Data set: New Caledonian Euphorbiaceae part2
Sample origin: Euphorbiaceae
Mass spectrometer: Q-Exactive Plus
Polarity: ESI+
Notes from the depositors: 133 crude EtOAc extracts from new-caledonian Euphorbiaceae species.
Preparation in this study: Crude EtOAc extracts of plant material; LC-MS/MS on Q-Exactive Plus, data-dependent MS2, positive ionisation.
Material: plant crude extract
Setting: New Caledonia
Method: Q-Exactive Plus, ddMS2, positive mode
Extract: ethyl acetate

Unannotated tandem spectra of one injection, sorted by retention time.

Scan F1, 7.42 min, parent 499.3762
95.0856   423, 126.0652   427, 193.1198   457, 194.1279   1455, 261.1832   1014
347.2555   425, 399.2870   9999, 400.2910   2070, 467.3498   5053, 468.3523   1188
499.3768   2724

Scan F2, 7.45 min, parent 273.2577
55.0549   1276, 57.0706   1573, 67.0549   1731, 69.0705   4721, 71.0860   643
79.0545   763, 81.0704   8764, 83.0860   2829, 93.0703   3413, 95.0859   9999
96.0892   748, 97.1015   2230, 105.0701   2152, 107.0858   6313, 109.1014   9389
110.1047   645, 111.1171   921, 119.0856   2678, 121.1013   6298, 123.1169   6801
133.1011   2505, 135.1169   5497, 137.1324   2391, 147.1168   3220, 149.1324   7865
151.1481   1088, 161.1324   4880, 163.1480   4948, 175.1481   2583, 177.1637   2546
189.1638   3681, 191.1794   1709, 203.1793   3288, 217.1950   4060, 231.2106   660
273.2576   5029

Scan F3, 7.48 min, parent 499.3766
81.0704   410, 95.0860   552, 107.0857   431, 112.0497   565, 193.1201   479
194.1277   525, 331.2240   9999, 332.2272   1443, 399.2866   2074, 413.3022   713
467.3498   1144, 481.3610   436, 499.3760   1561

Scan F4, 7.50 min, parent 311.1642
69.0341   2129, 69.0705   1378, 98.0968   1780, 107.0859   1262, 143.0856   2988
145.1011   2157, 156.0932   1120, 157.1014   1161, 169.1014   1054, 171.1167   2389
181.1010   1322, 183.1171   1159, 193.1012   1089, 195.1167   3261, 199.1118   1006
207.1172   1501, 209.0962   2365, 209.1334   1207, 222.1045   1072, 222.1397   1182
223.1116   4094, 232.1250   1250, 235.1116   3320, 236.1183   1062, 237.1289   1060
237.1635   6030, 247.1479   1665, 249.1267   1822, 250.1351   5795, 251.1417   1504
264.1504   1011, 265.1585   9999, 266.1617   1340, 283.1687   1216, 293.1536   3359
311.1639   3408

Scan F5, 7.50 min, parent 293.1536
63.9226   1554, 69.0341   998, 69.0705   1256, 165.0697   2394, 167.0854   1693
169.1011   1710, 170.1089   2217, 179.0853   1516, 180.0932   4021, 181.1011   2331
193.1011   2519, 194.1089   1846, 195.1168   9999, 196.1208   1202, 205.1010   1041
207.1165   2734, 208.0883   1593, 208.1240   1231, 209.0961   3574, 209.1317   1487
217.1012   1035, 221.1317   1461, 222.1046   1312, 222.1397   2293, 223.1116   8793
224.1163   1351, 232.1247   1715, 235.1116   8070, 236.1181   1673, 237.1635   2597
247.1481   4414, 249.1271   2208, 250.1350   6176, 265.1585   5141, 275.1425   1859
293.1534   4121

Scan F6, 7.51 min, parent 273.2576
55.0550   654, 57.0706   1168, 67.0548   1002, 69.0705   3474, 71.0862   576
79.0544   508, 81.0703   5546, 83.0860   1797, 93.0703   2398, 95.0859   7240
97.1015   1363, 105.0700   898, 107.0858   4763, 109.1014   6537, 111.1169   1024
119.0857   1141, 121.1013   4345, 123.1169   3813, 133.1014   1167, 135.1168   3420
137.1323   1560, 147.1168   1592, 149.1324   7104, 150.1356   490, 151.1480   411
161.1322   1877, 163.1480   9999, 164.1516   880, 175.1480   1659, 177.1637   2778
189.1635   1708, 191.1792   1174, 203.1793   2046, 217.1948   2267, 273.2576   3547

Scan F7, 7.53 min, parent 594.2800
447.2155   629, 460.2247   1681, 461.2317   2160, 462.2365   1080, 492.2534   580
493.2566   410, 505.2200   976, 506.2212   591, 533.2546   9999, 534.2579   9047
535.2610   1199, 594.2786   8041

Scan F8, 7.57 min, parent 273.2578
55.0549   1074, 57.0706   1705, 63.9912   1371, 63.9949   749, 67.0549   1378
69.0704   4218, 71.0860   816, 81.0704   9999, 83.0860   2253, 93.0703   2737
95.0859   8881, 97.1015   1429, 104.0709   790, 105.0701   2453, 107.0858   5429
109.1014   8324, 111.1169   712, 119.0857   2571, 121.1013   5341, 123.1169   4719
133.1010   2241, 135.1167   3972, 137.1324   2198, 147.1167   3679, 149.1324   6020
150.1357   741, 151.1482   718, 161.1324   5244, 163.1481   5175, 175.1480   2514
177.1637   2438, 189.1638   3139, 191.1794   1179, 203.1793   2798, 217.1952   5048
273.2575   4165

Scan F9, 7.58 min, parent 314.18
57.0706   5839, 67.0549   3296, 69.0341   3820, 69.0704   3906, 71.0861   3413
81.0704   3474, 90.0554   4516, 95.0858   5761, 105.0703   3379, 107.0858   3276
119.0857   3862, 121.1012   4108, 145.1011   3083, 147.0806   3120, 157.1009   3005
159.0803   3073, 169.1012   3652, 173.0959   3493, 181.1013   3049, 183.1169   4655
195.1168   3813, 197.0958   4763, 197.1324   5385, 207.1169   6103, 211.1115   7714
212.1160   3361, 225.1269   8280, 226.1309   3484, 239.1792   5361, 253.1217   3383
253.1576   3750, 267.1740   9999, 268.1773   5595, 277.1586   3674, 295.1689   9013
296.1722   5639

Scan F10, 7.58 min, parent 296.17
57.0706   3802, 69.0341   3630, 69.0705   4200, 143.0855   3850, 145.1013   3287
155.0855   5409, 157.1011   3622, 169.1011   5609, 171.1169   3302, 181.1011   4192
183.1168   6684, 185.1324   3927, 193.1008   5000, 195.1168   3592, 196.0880   3275
197.0960   6079, 197.1324   7644, 207.1167   8394, 209.0960   6174, 209.1319   3307
210.1031   6639, 211.1114   8904, 223.1115   4020, 224.1187   4442, 225.0919   3637
225.1269   9999, 237.1270   4227, 239.1065   3352, 239.1791   3742, 247.1114   4960
249.1637   3400, 252.1501   3342, 262.1352   4037, 267.1739   6384, 277.1583   4905
296.1724   4847

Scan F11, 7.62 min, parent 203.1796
67.0549   648, 69.0705   610, 79.0547   411, 81.0705   2661, 83.0861   249
91.0546   493, 93.0704   1592, 95.0860   4948, 96.0894   228, 105.0703   1620
107.0859   3752, 109.1016   3254, 119.0858   1586, 121.1014   2573, 123.1171   706
133.1014   2251, 135.1170   546, 145.1013   309, 147.1169   5429, 148.1203   465
161.1327   1571, 175.1482   831, 203.1796   9999

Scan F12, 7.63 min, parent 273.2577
55.0549   600, 57.0706   1260, 67.0550   1289, 69.0705   3938, 71.0861   631
79.0548   594, 81.0704   9999, 82.0738   500, 83.0860   2065, 93.0703   2095
95.0860   8671, 96.0894   467, 97.1016   1017, 105.0702   1815, 107.0859   5244
109.1015   7089, 111.1170   515, 119.0856   1776, 121.1014   5102, 123.1170   4140
133.1012   1734, 135.1169   3213, 137.1323   1925, 147.1167   2614, 149.1325   4914
151.1486   822, 161.1324   4433, 163.1480   3647, 175.1478   2024, 177.1640   1825
189.1638   2641, 191.1796   820, 203.1793   3205, 217.1950   4465, 218.1988   667
273.2577   3855

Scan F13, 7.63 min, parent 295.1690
55.0548   3994, 57.0706   9916, 67.0549   5063, 69.0705   7553, 79.0547   3891
81.0704   9008, 83.0861   5737, 93.0703   5615, 95.0858   8158, 105.0703   4399
107.0857   4760, 109.1015   4680, 133.1013   3527, 135.1166   3359, 145.1013   3347
155.0855   4570, 169.1012   4294, 171.1164   3364, 181.1013   3720, 183.1169   4182
185.1325   4287, 193.1003   4694, 197.0967   4040, 197.1334   4621, 207.1163   6508
209.0956   3567, 210.1044   4790, 211.1116   6669, 225.1268   8608, 237.1271   4338
239.1060   3503, 239.1794   4841, 247.1114   3906, 267.1736   5371, 277.1580   4694
295.1697   9999

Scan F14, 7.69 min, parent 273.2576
55.0549   1555, 57.0706   3835, 58.0658   749, 62.0606   1711, 67.0548   807
69.0704   4729, 71.0860   2575, 81.0703   9999, 83.0859   1964, 93.0703   3554
95.0858   9950, 104.0707   1921, 105.0701   3098, 107.0857   5727, 109.1015   7797
119.0857   4328, 121.1014   5512, 123.1170   4682, 133.1015   2890, 135.1167   4946
137.1323   1584, 145.1010   1463, 147.1168   3269, 149.1324   5820, 157.1002   720
159.1166   1544, 161.1323   4287, 163.1482   4934, 175.1483   2373, 177.1635   1789
189.1638   2135, 203.1797   3047, 213.1639   864, 215.1789   1446, 217.1950   3906
273.2581   4558

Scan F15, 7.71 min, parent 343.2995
55.0550   1294, 57.0707   1175, 67.0549   2005, 69.0705   1800, 81.0704   6069
83.0859   2717, 93.0704   2431, 95.0859   9999, 96.0891   732, 97.1015   1110
105.0702   1706, 107.0858   4938, 109.1014   7128, 113.0963   697, 119.0857   2927
121.1013   4799, 123.1170   6371, 133.1012   2837, 135.1167   2839, 137.1327   1116
145.1014   1084, 147.1167   2624, 149.1329   1695, 159.1169   1784, 161.1324   3664
163.1480   4023, 173.1321   1587, 175.1480   2434, 187.1480   868, 189.1635   1708
201.1637   1525, 203.1796   4406, 217.1958   674, 229.1949   775, 240.2320   1622
343.2998   1438

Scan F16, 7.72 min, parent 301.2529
55.0549   1066, 67.0549   1537, 71.0498   1098, 81.0703   4580, 83.0860   995
93.0703   2585, 95.0859   9999, 99.0808   9579, 105.0700   1922, 107.0858   4045
109.1014   7211, 119.0857   5039, 121.1013   6420, 123.1170   4765, 133.1012   3891
135.1169   3435, 145.1012   1691, 147.1167   4340, 149.1323   2086, 157.1011   926
159.1167   3318, 161.1324   5732, 163.1481   3115, 173.1324   7353, 175.1484   3393
187.1479   4045, 189.1639   2199, 199.1479   1643, 201.1635   2270, 203.1796   1169
213.1635   2214, 227.1795   3254, 241.1950   1333, 243.2104   4289, 283.2416   5043
301.2525   2350

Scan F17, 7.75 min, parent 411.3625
57.0706   1456, 67.0549   1451, 69.0705   2245, 81.0704   9999, 83.0860   1631
93.0703   2004, 95.0860   6220, 97.1016   1841, 105.0703   1493, 107.0493   1142
107.0858   3254, 109.1015   5141, 119.0856   2578, 121.1013   3908, 123.1170   2573
133.1013   2411, 135.1168   5068, 137.1325   1745, 145.1012   1324, 147.1169   2030
149.1324   2846, 157.1014   1319, 159.1169   1911, 161.1325   2158, 163.1481   2383
173.1328   1721, 175.1482   1865, 177.1638   1504, 187.1484   1697, 189.1641   1474
201.1636   1337, 255.2103   1678, 257.2259   1983, 271.2420   2406, 393.3526   1805
411.3622   8871

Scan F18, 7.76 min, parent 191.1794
55.0549   664, 67.0550   300, 69.0705   2398, 79.0546   349, 81.0704   1083
83.0860   1246, 93.0703   1776, 95.0859   6445, 96.0892   325, 97.1015   980
105.0700   364, 107.0858   3269, 109.1014   3205, 119.0858   265, 121.1013   6459
122.1047   394, 123.1169   651, 131.0856   341, 133.1014   508, 135.0805   1334
135.1168   5825, 136.1203   419, 145.1012   467, 149.0822   355, 149.1324   1684
151.0976   262, 163.1116   710, 173.0958   664, 176.0832   333, 191.1793   9999

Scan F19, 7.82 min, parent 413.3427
55.0550   1797, 57.0706   1536, 64.0458   2482, 67.0549   1832, 69.0705   3715
71.0497   1273, 79.0547   1449, 81.0704   8578, 83.0861   2186, 85.0654   1674
93.0704   5980, 95.0860   9999, 97.1015   1298, 105.0702   3986, 107.0858   7862
109.1015   8396, 119.0857   4544, 121.1014   8493, 123.1171   3521, 125.0965   1367
131.0857   1518, 133.1012   5106, 135.1169   5336, 145.1012   3166, 147.1168   4638
149.1324   3782, 159.1168   3816, 161.1324   4769, 163.1480   2362, 173.1325   3166
175.1483   3057, 187.1482   1972, 189.1640   1481, 199.1484   1692, 201.1637   2084
213.1637   1300

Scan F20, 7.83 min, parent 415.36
55.0548   1354, 57.0342   1299, 57.0706   1991, 67.0549   2165, 69.0705   6557
71.0497   1387, 79.0548   1750, 81.0704   8993, 83.0861   2705, 85.0654   1658
93.0703   5693, 95.0860   9999, 97.1015   1432, 105.0702   3042, 107.0858   7211
109.1015   8310, 111.1172   4240, 119.0858   4707, 121.1014   9535, 123.1171   4101
133.1013   4472, 135.1169   6493, 137.1320   1411, 145.1011   2093, 147.1169   4672
149.1325   4343, 151.0754   1778, 159.1168   2766, 161.1325   3923, 163.1483   2785
173.1324   2462, 175.1483   2298, 187.1475   1568, 189.1635   2199, 335.1660   2595
337.1816   1705

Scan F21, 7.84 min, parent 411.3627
57.0706   1009, 67.0549   875, 69.0705   2075, 81.0703   6205, 83.0860   1399
85.0651   1789, 93.0702   1422, 95.0859   9999, 97.1015   1014, 105.0703   1053
107.0858   2490, 109.1014   4421, 119.0857   1893, 121.1012   2573, 123.1170   3044
131.0858   638, 133.1012   1698, 135.1167   2423, 137.1324   7621, 145.1014   1042
147.1169   2104, 149.1325   2014, 159.1166   1518, 161.1326   1431, 163.1482   967
173.0959   956, 173.1322   1082, 175.1483   1132, 187.1478   992, 189.1636   1019
191.1067   995, 191.1793   1310, 201.1633   1079, 203.1796   785, 215.1800   773
243.2108   739

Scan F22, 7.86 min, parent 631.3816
81.0704   400, 385.1617   2101, 403.1722   9999, 404.1758   1208

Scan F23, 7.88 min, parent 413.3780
57.0706   4687, 69.0704   4536, 71.0861   4543, 81.0703   6249, 83.0860   4707
93.0703   3498, 95.0859   9174, 97.1015   3589, 105.0703   2029, 107.0858   6391
109.1015   6830, 119.0857   4982, 121.1014   7704, 123.1170   4216, 133.1012   6982
135.1169   9999, 137.1323   2040, 145.1011   2433, 147.1168   5395, 149.1324   2966
159.1169   4340, 161.1324   5966, 163.1479   2037, 173.1325   5263, 175.1481   5366
187.1479   2073, 189.1637   1909, 201.1639   2153, 215.1788   2002, 227.1792   2060
229.1949   4304, 241.1947   2212, 255.2104   2683, 259.2432   1770, 273.2591   3608
395.3676   4223

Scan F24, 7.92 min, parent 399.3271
55.0549   1574, 57.0707   1739, 67.0548   2244, 69.0705   4705, 81.0704   9474
83.0860   2423, 85.0653   1451, 93.0703   5932, 95.0859   9999, 97.1018   1489
105.0702   4330, 107.0858   6303, 109.1015   8462, 119.0858   3856, 121.1013   6354
123.1169   4692, 131.0851   1533, 133.1012   3895, 135.1170   4859, 137.0961   4087
137.1323   1686, 145.1012   3236, 147.1167   4506, 149.1324   4196, 151.1118   1723
159.1167   2476, 161.1324   3770, 163.1480   1790, 171.1172   1453, 173.1325   2900
175.1481   1912, 187.1476   1779, 199.1480   1699, 201.1638   1760, 215.1794   1513
311.2936   1762

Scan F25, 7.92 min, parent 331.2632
55.0549   1283, 67.0548   2047, 69.0705   5414, 79.0548   1708, 81.0704   7978
83.0861   2231, 85.0652   1747, 93.0703   5463, 95.0859   9730, 105.0702   3410
107.0858   6869, 109.1014   9999, 111.0807   1514, 119.0857   4182, 121.1013   6425
123.0807   1424, 123.1169   4628, 131.0853   1409, 133.1013   4011, 135.1167   3225
137.1327   1672, 145.1011   3003, 147.1167   5336, 149.1325   4123, 151.1120   1390
157.1009   1361, 159.1168   2754, 161.1324   3542, 163.1483   1473, 173.1326   2971
175.1481   1824, 187.1483   2228, 199.1481   1283, 213.1644   1407, 313.2521   1680
331.2633   2763

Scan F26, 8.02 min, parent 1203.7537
355.1518   680, 357.1673   737, 367.1519   2231, 385.1624   9999, 386.1658   1062

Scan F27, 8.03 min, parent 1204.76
245.1146   482, 355.1511   677, 357.1674   821, 367.1515   2293, 368.1547   661
385.1620   9999, 386.1653   2968

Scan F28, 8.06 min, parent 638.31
283.2628   732, 311.2942   739, 422.2449   420, 459.2130   695, 460.2198   428
473.2325   2445, 474.2367   1318, 485.2330   1224, 486.2443   821, 499.2125   501
503.2435   906, 504.2514   509, 514.2341   444, 515.2427   671, 531.2440   707
549.2867   695, 550.2904   507, 559.2706   9999, 560.2736   6908, 561.2770   900
587.2649   2010, 588.2682   1439

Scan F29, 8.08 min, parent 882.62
95.0859   70, 187.0369   97, 310.1172   71, 312.1321   66, 882.6171   9999

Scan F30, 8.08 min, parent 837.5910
837.5902   9999
